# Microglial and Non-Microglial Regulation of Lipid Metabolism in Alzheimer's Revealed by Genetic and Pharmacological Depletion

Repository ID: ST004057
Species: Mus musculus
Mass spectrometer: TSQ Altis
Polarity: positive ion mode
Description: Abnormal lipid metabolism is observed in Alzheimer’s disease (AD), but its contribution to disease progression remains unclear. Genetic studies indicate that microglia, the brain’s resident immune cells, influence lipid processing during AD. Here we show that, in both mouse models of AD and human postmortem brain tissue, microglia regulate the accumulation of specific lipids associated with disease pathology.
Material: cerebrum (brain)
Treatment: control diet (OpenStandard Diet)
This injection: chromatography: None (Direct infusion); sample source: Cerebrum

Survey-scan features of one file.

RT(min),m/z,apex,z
0.07,686.4,3.6e5,-
0.08,636.0,2.2e5,-
0.10,524.4,3.0e5,-
0.12,949.3,1.5e5,-
0.13,638.7,2.2e5,-
0.15,659.5,2.1e6,1
0.15,658.5,9.1e5,-
0.15,961.3,8.3e4,-
0.17,952.7,5.7e5,1
0.17,622.7,5.2e5,-
0.17,524.0,2.2e5,-
0.18,583.2,6.0e5,-
0.18,585.1,2.8e5,-
0.20,860.6,1.4e6,1
0.20,859.6,1.0e6,-
0.20,954.1,1.7e5,-
0.20,983.7,1.5e5,-
0.20,982.7,1.4e5,-
0.20,934.2,8.7e4,-
0.22,801.6,1.2e6,-
0.22,964.6,4.8e5,1
0.22,571.5,3.5e5,-
0.22,666.7,2.5e5,-
0.22,576.9,2.3e5,-
0.22,536.0,2.0e5,-
0.22,628.8,1.8e5,-
0.22,945.4,1.4e5,-
0.23,680.5,4.2e6,1
0.23,883.9,1.6e6,-
0.23,596.4,7.0e5,-
0.23,643.2,3.9e5,-
0.23,710.0,2.4e5,-
0.23,564.3,1.8e5,-
0.23,927.8,1.7e5,-
0.23,977.4,1.1e5,-
0.25,595.4,7.1e5,-
0.25,661.5,6.4e5,-
0.25,559.6,5.1e5,-
0.25,871.9,4.8e5,-
0.25,673.6,3.7e5,-
0.25,705.2,3.5e5,-
0.25,721.1,2.3e5,-
0.25,835.1,1.9e5,-
0.25,534.2,1.8e5,-
0.25,720.2,1.8e5,-
0.25,998.3,1.5e5,-
0.25,956.2,9.9e4,-
0.27,687.6,8.4e5,-
0.27,686.6,7.3e5,-
0.27,845.6,6.8e5,-
0.27,609.1,3.5e5,-
0.27,500.4,3.5e5,-
0.27,749.6,3.3e5,-
0.27,576.4,3.0e5,-
0.27,917.2,1.8e5,-
0.28,850.8,2.7e5,-
0.28,703.7,2.3e5,-
0.28,947.1,1.3e5,-
0.30,852.7,2.8e5,-
0.30,623.8,2.4e5,-
0.30,923.3,2.3e5,-
0.30,906.8,2.0e5,-
0.30,636.9,1.9e5,-
0.30,993.7,1.5e5,-
0.30,990.2,1.4e5,-
0.30,966.5,1.3e5,-
0.30,983.1,9.7e4,-
0.32,740.6,2.6e6,-
0.32,518.4,6.4e5,-
0.32,621.1,2.9e5,-
0.32,940.7,1.9e5,-
0.33,559.0,3.8e5,-
0.33,661.8,3.4e5,-
0.33,980.1,1.3e5,-
0.35,767.6,1.5e6,-
0.35,773.6,1.4e6,-
0.35,944.2,2.2e5,-
0.35,928.0,1.7e5,-
0.35,891.1,1.6e5,-
0.37,544.1,7.4e5,-
0.37,537.2,7.2e5,-
0.37,863.9,3.8e5,-
0.37,582.5,3.3e5,-
0.37,597.7,2.5e5,-
0.37,637.6,2.1e5,-
0.37,946.3,1.9e5,-
0.37,938.5,1.5e5,-
0.37,970.9,1.4e5,-
0.37,984.0,1.3e5,-
0.37,987.3,9.7e4,-
0.37,963.2,9.7e4,-
0.38,543.1,2.9e5,-
0.38,532.0,2.5e5,-
0.38,653.0,1.9e5,-
0.38,927.5,1.6e5,-
0.38,534.9,1.6e5,-
0.38,978.6,1.5e5,-
0.38,936.2,1.4e5,-
0.40,639.5,4.7e5,-
0.40,611.1,4.4e5,1
0.40,654.2,4.3e5,-
0.40,649.7,2.5e5,-
0.40,715.0,2.2e5,-
0.40,908.3,1.8e5,-
0.40,556.3,1.6e5,-
0.40,968.5,1.5e5,-
0.40,966.0,1.4e5,-
0.40,955.4,1.0e5,-
0.40,977.0,9.6e4,-
0.42,581.2,9.8e5,1
0.42,580.3,6.2e5,-
0.42,643.5,4.1e5,-
0.42,523.4,3.3e5,-
0.42,530.4,3.0e5,-
0.42,929.8,2.9e5,-
0.42,689.1,2.6e5,-
0.42,540.8,2.2e5,-
0.42,628.6,2.2e5,-
0.42,607.0,1.7e5,-
0.42,973.3,1.3e5,-
0.43,766.6,2.6e6,-
0.43,697.4,9.2e5,-
0.43,753.7,5.2e5,-
0.43,685.2,5.1e5,-
0.43,822.7,2.1e5,-
0.43,637.4,1.9e5,-
0.43,652.0,1.7e5,-
0.43,976.6,1.4e5,-
0.45,600.5,6.4e5,-
0.45,627.3,2.9e5,-
0.45,663.4,2.7e5,-
0.45,590.0,2.6e5,-
0.45,532.3,2.3e5,-
0.45,906.5,1.7e5,-
0.45,931.4,1.7e5,-
0.45,958.2,1.6e5,-
0.45,944.9,1.4e5,-
0.45,950.7,1.4e5,-
0.45,905.1,1.3e5,-
0.45,972.3,1.3e5,-
0.47,741.6,1.5e6,-
0.47,611.5,4.1e5,-
0.47,552.3,3.8e5,-
0.47,691.1,3.1e5,-
0.47,966.9,2.3e5,-
0.47,524.5,2.0e5,-
0.47,520.8,2.0e5,-
0.47,938.9,1.6e5,-
0.47,957.4,1.5e5,-
0.47,995.0,1.4e5,-
0.47,994.0,1.1e5,-
0.48,647.6,4.7e5,-
0.48,851.8,2.8e5,-
0.48,961.8,2.6e5,-
0.48,587.6,2.3e5,-
0.48,667.5,2.0e5,-
0.48,684.1,1.8e5,-
0.48,960.9,1.6e5,-
0.50,863.7,8.2e5,-
0.50,699.6,7.8e5,-
0.50,858.8,3.1e5,-
0.50,562.5,2.9e5,-
0.50,656.7,1.9e5,-
0.50,965.0,1.8e5,-
0.50,921.2,1.4e5,-
0.52,618.0,3.5e5,-
0.52,639.1,3.5e5,-
0.52,705.9,2.7e5,-
0.52,532.9,2.4e5,-
0.52,665.2,2.4e5,-
0.52,847.2,1.6e5,-
0.52,948.4,1.3e5,1
0.52,989.2,1.3e5,-
0.52,952.2,1.3e5,-
0.52,977.3,1.1e5,-
0.52,943.3,1.1e5,-
0.52,979.2,1.0e5,-
0.53,914.8,5.2e5,-
0.53,745.7,4.7e5,-
0.53,727.6,4.3e5,-
0.53,640.7,3.0e5,1
0.53,726.3,2.4e5,-
0.53,661.1,2.2e5,-
0.53,924.5,1.3e5,-
0.53,823.3,1.2e5,-
0.55,617.4,2.6e6,-
0.55,616.5,2.0e6,-
0.55,533.5,2.6e5,-
0.55,708.8,2.2e5,-
0.55,621.9,1.5e5,-
0.55,936.4,1.4e5,-
0.55,981.8,1.4e5,1
0.55,638.5,1.2e5,-
0.57,595.6,7.3e5,-
0.57,596.6,4.7e5,-
0.57,691.6,3.2e5,-
0.57,599.7,2.7e5,-
0.57,604.5,2.6e5,-
0.57,531.7,1.6e5,-
0.57,993.5,1.0e5,-
0.58,726.6,3.9e5,-
0.58,511.3,2.7e5,-
0.58,584.5,2.0e5,-
0.58,622.5,1.7e5,-
0.58,690.6,1.4e5,-
0.58,668.6,1.4e5,-
0.58,967.6,1.3e5,-
0.58,945.4,1.2e5,-
0.58,634.9,1.1e5,-
0.58,974.1,8.6e4,-
0.60,573.3,5.2e5,-
0.60,517.3,4.4e5,-
0.60,528.6,2.3e5,-
0.60,664.4,1.7e5,-
0.60,572.0,1.7e5,-
0.60,851.0,1.1e5,-
0.60,919.1,9.8e4,-
0.60,960.0,9.4e4,-
0.60,916.4,8.9e4,-
0.60,966.7,8.6e4,-
0.62,589.5,3.8e5,-
0.62,619.7,2.6e5,-
0.62,505.5,1.9e5,-
0.62,730.1,1.8e5,-
0.62,710.0,1.4e5,-
0.63,560.9,1.9e5,-
0.63,534.1,1.0e5,-
0.63,536.1,1.0e5,-
0.63,564.5,9.7e4,-
0.63,946.5,8.3e4,-
0.65,674.4,2.4e6,1
0.65,746.3,1.6e5,-
0.65,879.2,1.3e5,-
0.65,906.0,9.4e4,-
0.65,513.8,8.3e4,-
0.65,912.1,8.1e4,-
0.67,516.6,2.1e5,-
0.67,618.9,1.7e5,-
0.67,570.0,1.6e5,-
0.67,666.9,1.3e5,-
0.67,532.6,1.3e5,-
0.67,929.3,9.5e4,-
0.68,734.6,1.8e6,-
0.68,631.1,2.4e5,-
0.68,527.0,1.7e5,-
0.68,571.0,1.6e5,-
0.68,637.7,1.2e5,-
0.68,642.7,1.2e5,-
0.70,760.6,2.9e6,1
0.70,706.7,1.6e5,-
0.70,751.9,1.6e5,-
0.70,613.9,1.5e5,-
0.70,853.3,1.5e5,-
0.70,656.8,1.4e5,-
0.70,607.7,1.3e5,-
0.70,618.0,1.1e5,-
0.70,991.3,8.5e4,-
0.70,974.6,8.5e4,-
0.70,956.1,6.6e4,-
0.72,549.0,1.8e5,-
0.72,588.5,1.7e5,-
0.72,794.0,7.7e4,-
0.72,933.0,7.2e4,-
0.73,597.7,1.2e5,-
0.73,521.7,1.2e5,-
0.73,970.3,8.8e4,-
0.73,986.2,8.7e4,-
0.75,673.4,2.0e5,-
0.75,571.4,2.0e5,-
0.75,582.2,1.9e5,-
0.75,527.4,1.7e5,-
0.77,827.3,1.6e5,-
0.77,522.4,1.6e5,-
0.77,650.4,1.3e5,-
0.77,748.9,1.1e5,-
0.77,563.8,1.0e5,-
0.78,525.7,1.1e5,-
0.78,928.2,6.7e4,-
0.80,589.4,2.7e5,-
0.80,597.2,2.1e5,-
0.80,714.3,1.4e5,-
0.80,962.4,6.7e4,-
0.82,724.4,1.8e5,-
0.82,605.7,1.8e5,-
0.82,659.7,1.7e5,-
0.82,573.0,1.6e5,-
0.82,851.6,1.3e5,-
0.82,579.1,1.3e5,-
0.82,646.9,1.2e5,-
0.82,585.9,1.1e5,-
0.82,549.7,1.1e5,-
0.82,654.0,1.1e5,-
0.82,584.8,9.6e4,-
0.82,968.8,8.7e4,-
0.82,965.8,7.4e4,-
0.82,958.3,6.8e4,-
0.82,960.9,6.7e4,-
0.83,575.3,2.9e5,-
0.83,653.0,1.4e5,-
0.83,623.7,1.1e5,-
0.83,998.2,6.5e4,-
0.85,789.6,4.7e5,-
0.85,634.6,1.6e5,-
0.85,560.0,1.5e5,-
0.85,668.5,1.1e5,-
0.85,718.8,9.8e4,-
0.85,718.1,9.7e4,-
0.85,572.0,8.9e4,-
0.85,564.4,8.2e4,-
0.85,563.6,7.8e4,-
0.85,949.6,6.7e4,-
0.85,539.8,6.5e4,-
0.87,617.5,3.3e5,-
0.87,829.7,2.1e5,-
0.87,522.3,1.7e5,-
0.87,543.3,1.6e5,-
0.87,723.2,1.5e5,-
0.87,667.8,1.1e5,-
0.87,582.8,9.1e4,-
0.87,583.9,8.5e4,-
0.87,975.1,7.5e4,-
0.87,981.7,6.9e4,-
0.89,865.8,6.1e5,-
0.89,867.8,4.9e5,-
0.89,830.6,2.0e5,-
0.89,583.4,1.9e5,-
0.89,513.4,1.5e5,-
0.89,591.8,1.3e5,-
0.89,580.5,1.2e5,-
0.89,900.7,9.6e4,-
0.89,936.4,7.9e4,-
0.89,982.5,7.4e4,-
0.90,682.5,2.0e5,-
0.90,864.8,1.9e5,-
0.90,538.1,1.7e5,-
0.90,751.5,1.7e5,-
0.90,829.4,1.4e5,-
0.90,935.3,7.0e4,-
0.92,674.4,8.2e5,-
0.92,604.2,2.2e5,-
0.92,679.1,1.4e5,-
0.92,571.5,1.4e5,-
0.92,565.4,1.3e5,-
0.92,566.2,1.1e5,-
0.92,568.5,1.1e5,-
0.92,567.6,1.0e5,-
0.92,890.8,9.4e4,-
0.92,500.4,8.0e4,-
0.92,564.5,7.0e4,-
0.95,681.5,7.8e5,-
0.95,855.8,3.4e5,-
0.95,574.7,1.2e5,-
0.95,544.1,1.2e5,-
0.95,686.9,1.1e5,-
0.97,529.4,2.8e5,-
0.97,597.3,1.7e5,-
0.97,533.4,1.5e5,-
0.97,563.2,1.5e5,-
0.97,531.3,1.3e5,-
0.97,532.3,1.1e5,-
0.97,712.0,8.3e4,-
0.99,556.7,1.0e5,-
0.99,915.6,9.7e4,-
5.02,611.9,4.5e5,-
5.02,997.4,2.1e5,-
5.02,876.2,1.5e5,-
5.04,871.7,4.5e5,-
5.04,747.2,3.6e5,-
5.04,688.0,3.0e5,-
5.04,931.8,2.7e5,-
5.04,947.8,2.4e5,-
5.04,902.6,2.4e5,-
5.04,699.2,2.2e5,-
5.04,939.5,2.0e5,-
5.04,982.0,2.0e5,-
5.04,993.8,1.9e5,-
5.04,666.5,1.8e5,-
5.04,984.4,1.8e5,-
5.04,958.8,1.7e5,-
5.04,607.7,1.7e5,-
5.04,875.6,1.7e5,-
5.04,991.8,1.6e5,-
5.04,978.6,1.6e5,1
5.04,941.2,1.2e5,-
5.05,659.7,4.9e5,-
5.05,685.5,4.8e5,-
5.05,651.5,3.4e5,-
5.05,641.7,3.0e5,-
5.05,708.8,2.7e5,-
5.05,684.5,2.6e5,-
5.05,639.1,2.6e5,-
5.05,878.6,2.6e5,-
5.05,907.5,2.4e5,-
5.05,929.7,2.4e5,-
5.05,922.7,2.4e5,-
5.05,902.0,2.3e5,-
5.05,908.7,2.3e5,-
5.05,995.8,2.3e5,1
5.05,713.1,2.2e5,-
5.05,976.7,2.1e5,-
